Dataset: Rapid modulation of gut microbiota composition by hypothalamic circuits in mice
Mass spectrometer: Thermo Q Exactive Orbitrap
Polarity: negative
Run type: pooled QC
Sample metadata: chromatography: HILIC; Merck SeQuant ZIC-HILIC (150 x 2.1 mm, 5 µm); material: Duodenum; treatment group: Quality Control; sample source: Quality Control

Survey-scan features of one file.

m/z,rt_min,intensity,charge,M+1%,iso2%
264.934,11.79,7.0e4,-,-,-
391.016,11.84,4.2e5,-,-,-
127.053,11.84,3.9e5,-,-,-
412.998,11.84,2.5e5,-,-,-
201.002,11.84,7.0e4,-,-,-
199.970,11.89,4.3e5,-,-,-
90.981,11.89,3.9e5,-,-,-
90.994,11.89,1.1e5,-,-,-
261.023,11.89,7.2e4,-,-,-
129.977,11.95,7.4e5,-,-,-
372.189,11.95,2.6e5,-,-,-
257.075,11.95,1.1e5,-,-,-
515.287,11.95,5.1e4,-,-,-
120.014,11.95,4.9e4,-,-,-
386.205,11.95,3.6e4,-,-,-
74.025,12.00,7.2e5,-,-,-
193.036,12.00,5.4e5,-,-,-
164.040,12.00,4.2e5,-,-,-
216.024,12.00,4.0e5,-,-,-
91.027,12.00,3.0e5,-,-,-
267.021,12.00,2.7e5,-,-,-
240.010,12.00,2.6e5,-,-,-
226.040,12.00,2.3e5,-,-,-
358.173,12.00,1.4e5,-,-,-
307.998,12.00,1.2e5,-,-,-
331.162,12.00,8.6e4,-,-,-
205.036,12.00,4.6e4,-,-,-
325.239,12.00,3.4e4,-,-,-
108.044,12.05,8.3e5,-,-,-
217.083,12.05,6.4e5,-,-,-
234.056,12.05,5.7e5,-,-,-
201.089,12.05,4.8e5,-,-,-
114.021,12.05,3.7e5,-,-,-
165.041,12.05,3.3e5,-,-,-
238.994,12.05,3.0e5,-,-,-
155.000,12.05,1.5e5,-,-,-
274.104,12.05,9.8e4,-,-,-
308.099,12.05,9.0e4,-,-,-
459.220,12.05,6.1e4,-,-,-
73.030,12.05,4.9e4,-,-,-
115.005,12.11,6.3e5,-,-,-
200.018,12.11,5.6e5,-,-,-
149.046,12.11,4.7e5,-,-,-
71.014,12.11,2.5e5,-,-,-
131.036,12.11,2.4e5,-,-,-
188.982,12.11,1.4e5,-,-,-
345.178,12.11,1.2e5,-,-,-
275.088,12.11,1.2e5,-,-,-
135.972,12.11,8.0e4,-,-,-
82.955,12.11,7.3e4,-,-,-
306.981,12.11,5.4e4,-,-,-
190.019,12.11,5.0e4,-,-,-
403.307,12.11,3.7e4,-,-,-
223.047,12.11,2.5e4,-,-,-
311.223,12.11,2.5e4,-,-,-
207.045,12.16,6.2e5,-,-,-
68.996,12.16,3.6e5,-,-,-
505.226,12.16,3.5e5,-,-,-
86.000,12.16,3.1e5,-,-,-
361.173,12.16,2.6e5,-,-,-
566.277,12.16,2.1e5,-,-,-
222.000,12.16,2.0e5,-,-,-
182.983,12.16,1.7e5,-,-,-
217.008,12.16,1.7e5,-,-,-
302.136,12.16,1.2e5,-,-,-
432.210,12.16,9.4e4,-,-,-
289.987,12.16,9.1e4,-,-,-
118.006,12.16,4.9e4,-,-,-
91.022,12.16,4.5e4,-,-,-
156.006,12.16,3.8e4,-,-,-
164.029,12.16,3.6e4,-,-,-
128.961,12.22,3.4e5,-,-,-
347.157,12.22,2.1e5,-,-,-
130.959,12.22,5.0e4,-,-,-
216.099,12.27,5.1e5,-,-,-
83.026,12.27,1.4e5,-,-,-
229.012,12.27,1.3e5,-,-,-
418.195,12.27,1.1e5,-,-,-
142.983,12.27,9.6e4,-,-,-
374.169,12.27,9.1e4,-,-,-
345.142,12.27,6.5e4,-,-,-
99.009,12.27,6.5e4,-,-,-
324.120,12.27,5.3e4,-,-,-
403.184,12.27,4.6e4,-,-,-
236.005,12.27,4.3e4,-,-,-
138.032,12.27,2.8e4,-,-,-
202.084,12.32,7.3e5,-,-,-
140.987,12.32,4.4e5,-,-,-
379.129,12.32,1.1e5,-,-,-
174.003,12.32,6.0e4,-,-,-
126.906,12.32,3.9e4,-,-,-
124.956,12.32,3.9e4,-,-,-
84.010,12.32,3.9e4,-,-,-
115.016,12.32,3.8e4,-,-,-
162.078,12.32,3.8e4,-,-,-
317.147,12.38,5.7e5,-,-,-
247.094,12.38,4.3e5,-,-,-
91.027,12.38,3.6e5,-,-,-
435.119,12.38,3.1e5,-,-,-
347.040,12.38,1.4e5,-,-,-
380.143,12.38,1.3e5,-,-,-
172.959,12.38,1.2e5,-,-,-
182.997,12.38,1.1e5,-,-,-
185.094,12.38,6.1e4,-,-,-
84.944,12.38,4.7e4,-,-,-
273.120,12.38,4.5e4,-,-,-
183.005,12.38,4.4e4,-,-,-
153.032,12.38,3.8e4,-,-,-
136.053,12.38,3.4e4,-,-,-
119.948,12.38,3.3e4,-,-,-
82.947,12.38,3.2e4,-,-,-
197.964,12.38,2.9e4,-,-,-
146.967,12.43,8.7e5,-,-,-
203.068,12.43,2.3e5,-,-,-
235.954,12.43,1.4e5,-,-,-
254.015,12.43,1.1e5,-,-,-
169.052,12.43,1.0e5,-,-,-
217.992,12.43,8.9e4,-,-,-
226.997,12.43,6.7e4,-,-,-
208.935,12.43,6.0e4,-,-,-
165.076,12.43,5.9e4,-,-,-
185.057,12.43,4.1e4,-,-,-
242.052,12.43,2.9e4,-,-,-
238.068,12.49,2.9e5,-,-,-
230.034,12.49,2.5e5,-,-,-
188.982,12.49,1.7e5,-,-,-
243.060,12.49,1.5e5,-,-,-
66.010,12.49,1.2e5,-,-,-
126.021,12.49,6.9e4,-,-,-
377.168,12.49,6.3e4,-,-,-
144.925,12.49,4.8e4,-,-,-
386.168,12.49,4.8e4,-,-,-
157.977,12.49,4.6e4,-,-,-
187.098,12.49,4.2e4,-,-,-
267.072,12.49,3.1e4,-,-,-
258.915,12.49,2.2e4,-,-,-
549.166,12.54,6.6e5,-,-,-
300.049,12.54,4.4e5,-,-,-
331.126,12.54,2.2e5,-,-,-
146.029,12.54,1.5e5,-,-,-
404.179,12.54,1.5e5,-,-,-
228.999,12.54,1.3e5,-,-,-
182.998,12.54,1.2e5,-,-,-
113.001,12.54,6.6e4,-,-,-
163.041,12.54,6.4e4,-,-,-
168.982,12.54,5.2e4,-,-,-
134.001,12.54,4.9e4,-,-,-
566.158,12.54,4.8e4,-,-,-
103.005,12.54,4.3e4,-,-,-
271.228,12.54,4.1e4,-,-,-
63.993,12.54,3.8e4,-,-,-
181.038,12.54,3.8e4,-,-,-
143.072,12.54,3.2e4,-,-,-
242.076,12.59,6.4e5,-,-,-
399.275,12.59,3.6e5,-,-,-
233.078,12.59,2.5e5,-,-,-
184.994,12.59,1.1e5,-,-,-
229.004,12.59,1.0e5,-,-,-
133.010,12.59,1.0e5,-,-,-
71.014,12.65,2.1e5,-,-,-
96.010,12.65,6.8e4,-,-,-
69.009,12.65,3.2e4,-,-,-
303.131,12.70,1.6e5,-,-,-
133.010,12.70,1.4e5,-,-,-
350.024,12.70,6.7e4,-,-,-
496.324,12.70,6.2e4,-,-,-
113.050,12.70,5.2e4,-,-,-
172.099,12.70,5.1e4,-,-,-
325.239,12.70,4.0e4,-,-,-
90.911,12.70,3.9e4,-,-,-
124.016,12.70,3.6e4,-,-,-
194.083,12.70,2.7e4,-,-,-
174.957,12.70,2.7e4,-,-,-
213.125,12.70,2.6e4,-,-,-
282.036,12.76,8.5e5,-,-,-
246.110,12.76,5.1e5,-,-,-
451.267,12.76,3.7e5,-,-,-
487.216,12.76,2.6e5,-,-,-
78.958,12.76,2.5e5,-,-,-
152.997,12.76,6.9e4,-,-,-
133.023,12.76,6.2e4,-,-,-
203.937,12.76,6.0e4,-,-,-
88.005,12.76,5.8e4,-,-,-
78.957,12.76,4.4e4,-,-,-
139.005,12.76,3.6e4,-,-,-
281.248,12.76,2.9e4,-,-,-
232.094,12.81,7.3e5,-,-,-
274.104,12.81,4.3e5,-,-,-
276.120,12.81,2.7e5,-,-,-
187.943,12.81,1.9e5,-,-,-
91.021,12.81,7.7e4,-,-,-
115.005,12.86,6.2e5,-,-,-
78.959,12.86,1.2e5,-,-,-
229.013,12.86,3.7e4,-,-,-
467.302,12.86,3.3e4,-,-,-
156.006,12.86,3.0e4,-,-,-
183.056,12.86,2.3e4,-,-,-
142.976,12.92,8.4e5,-,-,-
164.958,12.92,5.1e5,-,-,-
194.947,12.92,5.0e5,-,-,-
91.027,12.92,3.3e5,-,-,-
159.966,12.92,2.3e5,-,-,-
232.932,12.92,2.0e5,1,19,-
133.010,12.92,1.8e5,-,-,-
216.929,12.92,1.5e5,-,-,-
174.948,12.92,1.4e5,-,-,-
136.864,12.92,1.2e5,-,-,-
334.126,12.92,1.2e5,-,-,-
292.923,12.92,8.0e4,-,-,-
260.089,12.92,6.8e4,-,-,-
314.905,12.92,4.9e4,-,-,-
162.983,12.92,4.4e4,-,-,-
198.918,12.92,3.5e4,-,-,-
175.073,12.97,6.0e5,-,-,-
68.996,12.97,4.0e5,-,-,-
132.869,12.97,3.4e5,-,-,-
301.131,12.97,2.2e5,-,-,-
182.983,12.97,1.6e5,-,-,-
73.030,12.97,9.8e4,-,-,-
228.983,12.97,8.2e4,-,-,-
191.021,12.97,5.5e4,-,-,-
220.963,12.97,5.3e4,-,-,-
360.153,12.97,4.6e4,-,-,-
395.124,12.97,4.4e4,-,-,-
182.923,12.97,3.1e4,-,-,-
216.099,13.02,6.5e5,-,-,-
83.026,13.02,1.3e5,-,-,-
181.948,13.02,9.7e4,-,-,-
96.961,13.02,7.6e4,-,-,-
189.053,13.02,6.9e4,-,-,-
259.022,13.02,6.1e4,-,-,-
290.099,13.02,5.8e4,-,-,-
132.974,13.02,4.2e4,-,-,-
130.089,13.07,8.8e5,1,6,-
131.047,13.07,6.9e5,-,-,-
276.120,13.07,4.0e5,1,14,-
233.078,13.07,3.3e5,-,-,-
339.116,13.07,1.0e5,-,-,-
333.142,13.07,7.2e4,-,-,-
137.106,13.07,5.6e4,-,-,-
180.932,13.07,4.8e4,-,-,-
255.029,13.07,4.3e4,-,-,-
121.006,13.07,4.3e4,-,-,-
88.989,13.07,4.1e4,-,-,-
238.021,13.07,3.6e4,-,-,-
164.029,13.07,3.0e4,-,-,-
175.026,13.13,3.3e5,-,-,-
363.152,13.13,1.3e5,-,-,-
321.088,13.13,1.0e5,-,-,-
413.179,13.13,8.4e4,-,-,-
437.252,13.13,8.3e4,-,-,-
116.930,13.13,8.3e4,-,-,-
192.034,13.13,8.0e4,-,-,-
259.104,13.13,7.1e4,-,-,-
154.929,13.13,6.7e4,-,-,-
130.959,13.13,6.4e4,-,-,-
233.930,13.13,5.9e4,-,-,-
132.948,13.13,5.4e4,-,-,-
221.903,13.13,5.4e4,-,-,-
119.948,13.13,5.2e4,-,-,-
84.010,13.13,4.6e4,-,-,-
186.935,13.13,4.4e4,-,-,-
242.052,13.13,2.8e4,-,-,-
390.871,13.13,2.6e4,-,-,-
192.068,13.13,2.4e4,-,-,-
134.866,13.18,2.0e5,-,-,-
268.078,13.18,1.6e5,-,-,-
428.288,13.18,4.4e4,-,-,-
84.991,13.18,3.8e4,-,-,-
73.971,13.18,2.5e4,-,-,-
246.110,13.23,8.8e5,-,-,-
202.084,13.23,2.8e5,-,-,-
248.922,13.23,1.7e5,-,-,-
235.954,13.23,1.0e5,-,-,-
232.945,13.23,8.7e4,-,-,-
157.013,13.23,6.1e4,-,-,-
267.953,13.23,5.9e4,-,-,-
210.071,13.23,3.5e4,-,-,-
434.189,13.23,3.5e4,-,-,-
165.032,13.23,3.2e4,-,-,-
227.141,13.23,2.7e4,-,-,-
134.051,13.23,2.6e4,-,-,-
146.967,13.29,6.5e5,-,-,-
90.981,13.29,4.5e5,-,-,-
330.142,13.29,3.6e5,-,-,-
129.977,13.29,1.5e5,-,-,-
317.110,13.29,1.3e5,-,-,-
371.267,13.29,1.2e5,-,-,-
229.937,13.29,1.1e5,-,-,-
373.209,13.29,7.9e4,-,-,-
157.977,13.29,5.2e4,-,-,-
138.032,13.29,2.5e4,-,-,-
538.299,13.34,1.9e5,-,-,-
390.163,13.34,1.2e5,-,-,-
183.005,13.34,4.6e4,-,-,-
174.042,13.34,4.1e4,-,-,-
189.089,13.34,2.8e4,-,-,-
317.010,13.40,2.5e5,-,-,-
362.051,13.40,5.7e4,-,-,-
292.072,13.45,6.0e5,-,-,-
273.020,13.45,4.7e5,-,-,-
370.089,13.45,3.5e5,1,17,-
75.527,13.45,2.6e5,-,-,-
319.091,13.45,2.5e5,-,-,-
354.073,13.45,1.9e5,-,-,-
333.059,13.45,1.7e5,-,-,-
294.069,13.45,1.7e5,-,-,-
627.192,13.45,8.2e4,-,-,-
255.010,13.45,6.4e4,-,-,-
386.062,13.45,4.9e4,-,-,-
152.997,13.45,4.0e4,-,-,-
200.094,13.45,3.4e4,-,-,-
313.098,13.45,3.1e4,-,-,-
78.958,13.50,1.4e5,-,-,-
91.014,13.50,1.3e5,-,-,-
149.047,13.50,6.4e4,-,-,-
296.982,13.55,9.0e4,-,-,-
125.037,13.55,4.6e4,-,-,-
312.929,13.55,3.6e4,-,-,-
90.981,13.61,4.0e5,-,-,-
241.012,13.61,3.1e5,-,-,-
606.074,13.66,9.2e5,1,21,-
68.996,13.66,4.0e5,-,-,-
90.980,13.66,3.3e5,-,-,-
232.094,13.66,2.8e5,-,-,-
262.104,13.66,2.3e5,-,-,-
182.983,13.66,1.4e5,-,-,-
303.131,13.66,1.3e5,-,-,-
319.126,13.66,1.0e5,-,-,-
127.053,13.66,3.1e4,-,-,-
166.015,13.66,3.0e4,-,-,-
273.120,13.71,5.3e5,-,-,-
91.028,13.71,3.7e5,-,-,-
628.058,13.71,1.1e5,-,-,-
130.063,13.71,8.7e4,-,-,-
249.942,13.71,4.9e4,-,-,-
360.153,13.71,4.6e4,-,-,-
218.079,13.77,6.1e5,-,-,-
540.052,13.77,1.6e5,-,-,-
322.045,13.77,1.5e5,-,-,-
182.998,13.77,1.2e5,-,-,-
281.074,13.77,8.9e4,-,-,-
346.137,13.77,4.7e4,-,-,-
137.106,13.77,3.8e4,-,-,-
267.953,13.77,2.8e4,-,-,-
259.104,13.82,5.3e5,-,-,-
322.100,13.82,1.5e5,-,-,-
435.236,13.82,1.2e5,-,-,-
346.056,13.82,1.0e5,-,-,-
139.005,13.82,5.3e4,-,-,-
172.099,13.82,4.7e4,-,-,-
333.142,13.82,3.8e4,-,-,-
190.019,13.82,3.2e4,-,-,-
164.958,13.87,1.8e5,-,-,-
289.115,13.87,1.2e5,-,-,-
159.966,13.87,6.7e4,-,-,-
88.005,13.87,4.4e4,-,-,-
153.032,13.87,4.0e4,-,-,-
82.947,13.87,3.6e4,-,-,-
308.099,13.87,3.4e4,-,-,-
124.016,13.87,3.4e4,-,-,-
292.115,13.93,2.7e5,-,-,-
188.069,13.93,2.4e5,-,-,-
121.031,13.93,2.3e5,-,-,-
254.063,13.93,2.0e5,-,-,-
169.052,13.93,9.5e4,-,-,-
119.036,13.93,8.8e4,-,-,-
229.156,13.93,6.5e4,-,-,-
248.960,13.93,6.1e4,-,-,-
313.239,13.93,5.0e4,-,-,-
84.944,13.93,4.1e4,-,-,-
146.925,13.93,3.7e4,-,-,-
224.041,13.93,3.3e4,-,-,-
159.031,13.93,2.5e4,-,-,-
194.947,13.93,2.1e4,-,-,-
376.147,13.98,3.2e5,-,-,-
301.130,13.98,1.5e5,-,-,-
325.238,13.98,3.2e4,-,-,-
217.120,13.98,3.2e4,-,-,-
85.005,13.98,2.4e4,-,-,-
158.047,13.98,2.3e4,-,-,-
245.089,14.03,2.2e5,-,-,-
140.013,14.03,1.8e5,-,-,-
417.174,14.03,6.8e4,-,-,-
226.997,14.03,5.0e4,-,-,-
221.903,14.03,4.0e4,-,-,-
180.901,14.03,3.7e4,-,-,-
125.001,14.03,3.3e4,-,-,-
156.006,14.03,3.0e4,-,-,-
91.028,14.09,3.9e5,-,-,-
132.869,14.09,3.3e5,-,-,-
357.251,14.09,1.6e5,-,-,-
83.026,14.09,1.5e5,-,-,-
217.992,14.09,1.3e5,-,-,-
349.136,14.09,1.3e5,-,-,-
180.974,14.09,1.2e5,-,-,-
157.013,14.09,1.1e5,-,-,-
103.005,14.09,7.0e4,-,-,-
149.048,14.09,6.5e4,-,-,-
194.104,14.09,5.4e4,-,-,-
